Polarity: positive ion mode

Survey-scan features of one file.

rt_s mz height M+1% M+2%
630 261.227 3.2e1 - -
630 139.992 2.3e1 - -
630 677.374 1.4e1 - -
630 114.972 1.1e1 - -
630 169.984 1.1e1 - -
631 659.349 1.9e1 - -
631 497.314 1.9e1 - -
632 141.962 3.7e1 - -
632 368.142 1.7e1 - -
632 336.259 1.6e1 - -
632 702.360 1.1e1 - -
632 140.960 1.0e1 - -
633 577.278 1.3e1 - -
634 695.396 2.7e1 - -
634 452.243 1.7e1 - -
634 171.992 1.2e1 - -
635 477.283 4.5e1 - -
635 186.962 3.8e1 - -
635 154.992 1.6e1 - -
635 516.325 1.3e1 - -
635 618.256 1.1e1 - -
636 452.230 1.5e1 - -
636 165.989 1.1e1 - -
637 617.258 1.9e1 - -
637 111.984 1.7e1 - -
638 182.975 2.0e1 - -
639 492.266 2.2e1 - -
639 696.406 1.5e1 - -
639 241.892 1.7e1 - -
640 520.315 3.8e1 - -
640 497.315 3.6e1 - -
640 705.340 2.5e1 - -
640 569.241 1.4e1 - -
640 659.356 2.7e1 - -
640 368.143 2.6e1 42 -
640 705.820 1.9e1 121 -
640 275.201 1.6e1 - -
641 515.324 3.2e1 - -
641 571.238 1.8e1 - -
641 293.217 2.6e1 - -
641 673.301 1.4e1 - -
643 141.964 4.9e1 - -
643 617.258 1.7e1 - -
643 113.012 1.4e1 - -
644 186.958 3.7e1 - -
646 241.883 1.4e1 - -
646 112.518 1.3e1 - -
646 117.962 1.3e1 - -
646 140.995 1.3e1 - -
647 492.276 3.4e1 - -
648 617.240 1.5e1 - -
649 540.309 2.6e1 - -
649 115.967 2.5e1 - -
649 112.959 1.2e1 - -
650 184.987 2.6e1 - -
650 158.002 1.2e1 - -
650 241.888 1.9e1 - -
652 130.968 3.1e1 - -
652 141.988 1.8e1 - -
652 101.072 1.2e1 - -
654 278.219 4.2e1 - -
654 520.275 3.3e1 - -
655 577.282 2.2e1 - -
655 111.982 1.9e1 - -
657 115.965 2.4e1 - -
658 143.958 1.7e1 - -
658 113.966 5.1e1 - -
660 140.999 1.3e1 - -
660 348.134 1.3e1 - -
661 113.963 5.2e1 17 -
662 186.963 3.6e1 - -
662 158.006 1.4e1 - -
663 506.256 1.6e1 - -
663 241.884 1.4e1 - -
663 184.982 3.0e1 - -
663 558.165 1.6e1 - -
663 331.137 1.1e1 - -
664 186.959 2.9e1 - -
664 595.295 1.6e1 - -
665 577.280 4.3e1 - -
665 140.995 2.1e1 - -
665 335.258 1.6e1 - -
665 618.280 1.1e1 - -
666 115.967 2.5e1 - -
667 113.015 1.8e1 - -
668 480.287 1.4e1 - -
668 101.069 1.2e1 - -
668 337.273 1.8e1 - -
669 505.253 4.9e1 - -
669 182.973 1.8e1 - -
669 130.969 2.7e1 - -
669 559.174 1.5e1 - -
670 278.220 1.6e1 - -
671 632.202 1.7e1 - -
671 506.248 1.7e1 - -
672 522.344 4.6e1 - -
672 169.977 1.4e1 - -
673 139.990 4.2e1 - -
673 581.274 1.4e1 - -
673 469.230 4.1e1 - -
673 632.193 2.5e1 - -
673 558.171 2.5e1 - -
673 528.248 2.4e1 - -
673 488.238 1.9e1 - -
674 182.978 1.7e1 - -
675 580.280 3.8e1 - -
675 452.250 2.0e1 - -
675 154.990 1.9e1 - -
676 291.202 1.2e1 - -
677 497.313 2.4e1 - -
677 113.015 1.5e1 - -
677 634.194 1.1e1 - -
677 111.982 1.1e1 - -
677 523.303 2.5e1 - -
677 140.998 1.5e1 - -
677 637.194 1.2e1 - -
678 338.281 1.4e1 - -
678 602.267 1.1e1 54 -
678 117.963 1.1e1 - -
679 482.322 1.7e1 - -
679 619.253 1.1e1 - -
680 111.519 2.8e1 - -
681 452.242 3.0e1 - -
681 412.210 2.5e1 - -
681 538.302 1.7e1 - -
682 184.990 2.3e1 - -
682 229.051 1.3e1 - -
682 140.991 1.3e1 - -
682 112.959 1.1e1 - -
682 117.960 1.1e1 - -
682 470.240 2.6e1 - -
682 142.991 1.1e1 - -
683 505.261 3.1e1 - -
683 558.162 2.3e1 - -
683 101.069 1.3e1 - -
683 488.249 5.3e1 - -
684 601.261 4.3e1 - -
684 128.954 2.5e1 - -
684 634.210 1.7e1 - -
684 241.886 1.6e1 - -
684 337.280 1.6e1 - -
684 580.291 4.6e1 51 -
684 507.263 2.8e1 - -
684 596.307 2.0e1 - -
685 633.197 3.8e1 - -
685 529.263 3.5e1 - -
685 336.266 3.0e1 - -
685 128.951 2.4e1 - -
685 558.182 2.8e1 - -
685 632.193 2.8e1 - -
685 471.157 2.2e1 - -
686 261.223 2.6e1 - -
686 470.246 2.4e1 - -
686 288.629 1.2e1 - -
686 542.326 4.0e1 - -
686 507.277 2.7e1 - -
686 184.987 2.7e1 - -
686 560.185 1.8e1 - -
687 701.369 2.1e1 - -
687 241.882 1.1e1 - -
688 523.296 5.0e1 - -
688 482.323 3.0e1 - -
688 115.968 2.0e1 - -
689 112.518 1.7e1 - -
689 112.960 1.1e1 - -
690 558.162 2.7e1 - -
690 143.960 2.3e1 - -
690 130.969 2.3e1 - -
690 140.998 1.1e1 - -
691 543.303 1.6e1 - -
691 569.231 1.4e1 - -
692 568.232 2.0e1 - -
692 559.186 2.0e1 - -
692 577.217 1.0e1 - -
693 500.279 2.1e1 - -
693 635.205 2.1e1 - -
693 532.346 2.9e1 - -
693 115.965 2.4e1 - -
693 158.006 1.2e1 - -
694 1011.512 2.1e1 - -
694 546.369 1.4e1 - -
694 261.224 4.2e1 - -
694 259.207 2.9e1 - -
694 982.533 2.2e1 - -
694 1009.505 1.9e1 - -
695 336.267 4.5e1 - -
695 558.172 3.6e1 - -
695 559.172 3.1e1 - -
695 403.155 1.7e1 - -
695 563.195 2.0e1 - -
695 309.208 1.6e1 - -
696 529.251 4.7e1 - -
696 507.268 4.4e1 - -
696 546.346 2.0e1 - -
696 145.951 1.1e1 - -
696 110.018 3.3e1 - -
696 287.628 2.6e1 - -
696 143.964 2.5e1 - -
696 619.264 2.5e1 - -
696 569.235 2.0e1 - -
